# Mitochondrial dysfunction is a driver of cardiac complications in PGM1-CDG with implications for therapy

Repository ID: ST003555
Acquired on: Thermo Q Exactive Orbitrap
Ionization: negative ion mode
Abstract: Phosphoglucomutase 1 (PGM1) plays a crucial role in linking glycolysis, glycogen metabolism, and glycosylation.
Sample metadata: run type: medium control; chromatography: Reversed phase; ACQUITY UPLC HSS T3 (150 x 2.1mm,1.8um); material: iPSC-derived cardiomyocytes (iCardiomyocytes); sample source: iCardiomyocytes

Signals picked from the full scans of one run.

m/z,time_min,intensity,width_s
343.231,22.09,4.1e5,17
218.140,22.11,7.1e6,183
342.228,22.12,2.1e6,19
223.145,22.12,1.4e6,24
282.207,22.12,8.4e5,31
340.260,22.13,4.9e5,16
116.929,22.14,1.1e7,18
158.119,22.14,7.4e6,177
147.020,22.14,7.8e5,564
99.009,22.14,5.0e5,129
141.092,22.15,5.9e6,22
573.116,22.16,8.3e5,15
240.124,22.19,3.4e6,31
230.103,22.19,3.8e5,19
232.155,22.20,7.4e5,24
325.249,22.21,1.6e6,20
212.166,22.25,3.3e6,20
256.155,22.25,1.2e6,36
199.098,22.25,7.0e5,25
100.077,22.25,6.5e5,34
316.212,22.25,5.1e5,32
174.114,22.26,2.7e6,17
287.242,22.27,8.7e5,23
141.092,22.28,6.1e6,7
268.119,22.28,2.2e6,17
185.082,22.28,2.1e6,16
258.171,22.28,8.6e5,23
154.124,22.28,6.6e5,19
213.169,22.28,4.7e5,16
273.190,22.29,2.1e6,17
196.062,22.29,7.7e5,12
357.311,22.29,4.2e5,44
286.238,22.30,5.1e6,24
314.233,22.31,5.6e5,20
513.428,22.35,8.1e5,13
529.423,22.35,6.1e5,30
353.280,22.36,6.7e5,17
300.245,22.36,3.7e5,16
154.087,22.37,3.5e6,17
142.087,22.37,2.4e6,27
